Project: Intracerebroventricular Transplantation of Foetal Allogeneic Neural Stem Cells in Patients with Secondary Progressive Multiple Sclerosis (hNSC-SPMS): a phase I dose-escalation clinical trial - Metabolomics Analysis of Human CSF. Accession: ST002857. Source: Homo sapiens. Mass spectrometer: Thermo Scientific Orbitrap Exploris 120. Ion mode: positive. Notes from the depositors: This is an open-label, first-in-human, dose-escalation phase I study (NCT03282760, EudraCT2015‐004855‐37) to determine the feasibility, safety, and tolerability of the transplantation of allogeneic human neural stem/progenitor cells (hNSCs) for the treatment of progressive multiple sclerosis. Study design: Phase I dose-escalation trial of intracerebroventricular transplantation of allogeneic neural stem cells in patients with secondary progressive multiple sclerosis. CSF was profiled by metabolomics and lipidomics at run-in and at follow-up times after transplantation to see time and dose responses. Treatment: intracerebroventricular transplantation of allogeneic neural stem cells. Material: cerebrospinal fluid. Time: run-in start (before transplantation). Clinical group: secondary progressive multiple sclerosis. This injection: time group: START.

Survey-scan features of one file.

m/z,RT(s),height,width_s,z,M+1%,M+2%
99.0135,136,8.3e4,2,-,-,-
324.2745,136,7.8e4,1,-,-,-
338.1089,136,6.8e4,1,-,-,-
138.9954,136,6.4e4,2,-,-,-
207.0323,136,6.3e4,1,-,-,-
655.3155,136,5.3e4,5,-,-,-
236.1104,136,8.5e5,1,-,-,-
367.2456,136,2.7e5,2,1,19,-
338.0739,136,1.5e5,1,-,-,-
327.2531,136,1.4e5,3,-,-,-
373.2561,136,6.9e4,2,-,-,-
650.3601,136,5.7e4,3,-,-,-
307.1880,136,5.6e4,4,-,-,-
249.1825,137,4.2e5,1,-,-,-
227.2006,137,1.8e5,1,-,-,-
180.0808,137,1.4e5,1,-,-,-
630.8245,137,1.3e5,2,-,-,-
433.0474,137,8.8e4,1,-,-,-
205.1587,137,8.6e4,1,-,-,-
252.1201,137,6.9e4,1,-,-,-
187.1481,137,6.6e4,2,-,-,-
207.0175,137,5.4e4,5,-,-,-
628.3472,137,5.2e4,2,-,-,-
113.0711,137,5.2e5,1,-,-,-
83.0605,137,4.7e5,2,-,-,-
124.0871,137,4.3e5,1,-,-,-
299.2581,137,1.9e5,1,-,-,-
129.1275,137,1.1e5,1,-,-,-
608.8116,137,6.6e4,2,2,86,-
99.0137,137,1.2e5,1,-,-,-
281.2475,137,9.4e4,1,-,-,-
819.5747,137,9.1e4,9,-,-,-
210.1852,137,8.9e4,1,-,-,-
741.3923,137,7.4e4,1,-,-,-
324.3261,137,7.4e4,2,-,-,-
391.0912,137,4.4e5,1,-,-,-
264.0354,137,4.0e5,1,2,25,-
294.2428,137,2.6e5,1,1,20,-
327.2142,137,2.2e5,1,1,14,-
316.2248,137,2.1e5,1,-,-,-
195.1015,137,2.0e5,1,-,-,-
563.0901,138,6.0e5,1,1,43,30
186.1852,138,5.8e5,1,-,-,-
558.1348,138,3.9e5,1,-,-,-
199.1693,138,2.3e5,1,-,-,-
523.0978,138,1.9e5,1,-,-,-
560.1316,138,1.5e5,1,-,-,-
111.1170,138,9.5e4,1,-,-,-
721.8562,138,6.5e4,2,-,-,-
415.0368,138,6.2e4,3,-,-,-
182.0092,138,4.0e5,1,-,-,-
299.0618,138,2.6e5,2,-,-,-
350.3054,138,1.7e5,2,-,-,-
927.2498,138,1.2e5,4,-,-,-
696.8641,138,1.0e5,1,2,88,-
694.8879,138,7.1e4,1,-,-,-
821.5894,138,5.9e4,7,1,70,-
355.0699,138,1.7e5,3,1,28,-
225.0429,138,1.5e5,2,-,-,-
281.0512,138,9.2e4,1,-,-,-
300.0611,138,6.3e4,1,-,-,-
113.0711,138,5.9e5,1,-,-,-
315.0931,138,3.6e5,1,-,-,-
644.1902,138,2.6e5,3,1,56,31
675.3523,138,8.4e4,2,2,61,-
509.0742,138,6.7e4,1,-,-,-
291.1955,139,6.7e5,1,-,-,-
276.1594,139,5.1e5,1,-,-,-
124.0870,139,3.8e5,1,-,-,-
83.0605,139,2.7e5,1,-,-,-
222.0947,139,2.2e5,1,-,-,-
463.1308,139,1.4e5,2,-,-,-
595.1374,139,1.3e5,3,1,55,33
451.0580,139,1.2e5,1,-,-,-
473.0399,139,1.0e5,1,-,-,-
928.2485,139,8.8e4,4,1,62,34
652.8380,139,7.8e4,5,-,-,-
649.1457,139,7.1e4,2,1,54,-
693.1174,139,7.2e5,3,1,52,39
628.1952,139,7.2e5,2,1,48,31
485.1128,139,2.8e5,1,1,27,-
332.3313,139,1.6e5,4,1,27,-
926.2490,139,1.3e5,5,-,-,-
931.2049,139,1.2e5,4,1,79,80
480.1575,139,8.8e4,1,-,-,-
631.3258,139,6.3e4,1,-,-,-
633.1506,140,5.9e5,2,1,47,31
404.2773,140,8.4e4,1,-,-,-
364.2846,140,8.2e4,1,-,-,-
357.0493,140,2.7e5,2,1,21,22
359.2404,140,1.3e5,1,-,-,-
368.3159,140,1.3e5,2,-,-,-
354.2852,140,1.1e5,1,-,-,-
653.1249,140,5.9e4,3,1,49,-
359.0286,140,5.4e4,1,-,-,-
429.0888,140,8.8e5,1,1,28,21
390.2980,140,2.1e5,5,1,27,-
225.0429,140,8.7e4,1,-,-,-
251.1278,140,6.5e4,2,-,-,-
586.7987,140,5.9e4,2,-,-,-
103.9555,140,6.1e5,5,-,-,-
178.0684,140,2.5e5,1,-,-,-
99.0137,141,8.5e4,1,-,-,-
319.2244,141,8.0e4,2,-,-,-
124.0870,141,3.9e5,1,-,-,-
113.0711,141,3.6e5,2,-,-,-
419.1831,141,3.4e5,1,-,-,-
309.2061,141,3.0e5,1,-,-,-
414.2277,141,2.8e5,1,-,-,-
198.1852,141,1.7e5,1,-,-,-
255.1930,141,1.0e5,1,-,-,-
126.1027,141,5.5e4,2,-,-,-
280.2635,141,2.9e5,2,1,16,-
320.2561,141,2.1e5,2,1,18,-
388.2825,141,1.4e5,1,-,-,-
366.3003,141,1.1e5,1,-,-,-
197.1536,141,6.4e4,1,-,-,-
209.1536,142,7.5e5,1,-,-,-
387.2718,142,2.3e5,1,-,-,-
338.2903,142,1.2e5,1,-,-,-
579.1060,142,9.1e4,2,1,51,-
382.3165,142,8.1e4,2,-,-,-
821.0844,142,8.1e4,4,-,-,-
343.2456,142,6.0e5,1,1,15,-
457.2774,142,4.9e5,1,-,-,-
637.1091,142,2.7e5,3,-,-,-
639.1063,142,9.2e4,2,1,36,-
431.3157,142,6.6e4,1,-,-,-
289.1539,142,5.2e5,1,1,12,-
277.2373,142,3.6e5,1,-,-,-
294.2639,142,2.8e5,1,-,-,-
249.1850,142,2.6e5,1,-,-,-
211.1093,142,1.0e5,1,-,-,-
330.1806,142,8.5e4,1,-,-,-
628.9909,142,6.9e4,1,-,-,-
99.0139,142,6.5e4,2,-,-,-
594.3264,142,6.3e4,2,-,-,-
627.6730,142,6.2e4,1,-,-,-
110.0714,142,5.9e4,2,-,-,-
267.1720,143,8.2e5,1,1,14,-
103.9555,143,7.7e5,2,-,-,-
255.1931,143,6.5e5,1,-,-,-
241.1774,143,6.1e5,1,-,-,-
105.9537,143,3.1e5,7,-,-,-
219.1955,143,1.9e5,1,-,-,-
745.1544,143,6.6e4,2,1,61,49
612.9977,143,6.5e4,1,-,-,-
235.1693,143,3.9e5,1,-,-,-
795.0690,143,2.8e5,8,-,-,-
487.0921,143,2.1e5,1,-,-,-
614.3154,143,7.1e4,1,3,94,-
561.1285,143,6.8e4,2,-,-,-
820.0763,143,6.1e4,4,-,-,-
381.2611,143,5.2e4,1,-,-,-
318.2404,143,8.0e5,2,1,21,-
296.2584,143,4.9e5,2,1,21,-
355.2844,143,2.2e5,1,-,-,-
204.1383,143,1.9e5,1,-,-,-
808.0768,143,1.7e5,8,-,-,-
397.2926,143,8.3e5,1,1,25,-
357.3002,143,3.3e5,1,1,19,-
632.1538,143,7.9e4,3,-,-,-
443.0312,144,3.2e5,1,1,29,-
417.3453,144,2.7e5,1,1,27,-
135.0029,144,2.1e5,1,-,-,-
768.5531,144,8.5e4,2,-,-,-
736.3519,144,7.4e4,1,2,73,-
270.9778,144,6.5e4,2,-,-,-
818.5684,144,6.0e4,5,-,-,-
868.4306,144,5.4e4,1,-,-,-
167.0554,144,7.5e5,2,-,-,-
90.9768,144,7.5e5,6,-,-,-
479.0814,144,7.1e5,1,-,-,-
848.5392,144,5.5e5,2,1,44,-
298.0819,144,5.4e5,2,-,-,-
149.0448,144,4.4e5,2,-,-,-
406.1384,144,4.2e5,2,1,24,16
158.9641,144,3.5e5,3,-,-,-
830.5677,144,3.1e5,1,1,51,-
850.5547,144,2.6e5,1,1,41,-
876.5705,144,2.5e5,1,1,33,9
190.0714,144,2.5e5,2,-,-,-
790.5727,144,2.5e5,1,1,59,-
816.5883,144,2.3e5,1,1,47,-
754.5363,144,2.2e5,1,1,42,-
415.0872,144,1.7e5,2,-,-,-
856.5834,144,1.6e5,2,1,55,-
362.9265,144,1.5e5,1,-,-,-
365.1360,144,1.5e5,2,-,-,-
818.6054,144,1.3e5,2,1,66,-
788.5575,144,1.3e5,1,-,-,-
874.5550,144,1.3e5,2,1,45,-
742.1963,144,1.1e5,1,-,-,-
369.2248,144,1.1e5,1,-,-,-
764.5571,144,9.8e4,2,-,-,-
427.0677,144,9.1e4,1,-,-,-
858.5974,144,9.0e4,1,1,70,-
430.9137,144,8.9e4,4,-,-,-
900.5705,144,7.7e4,1,1,54,-
916.5267,144,7.5e4,2,1,72,-
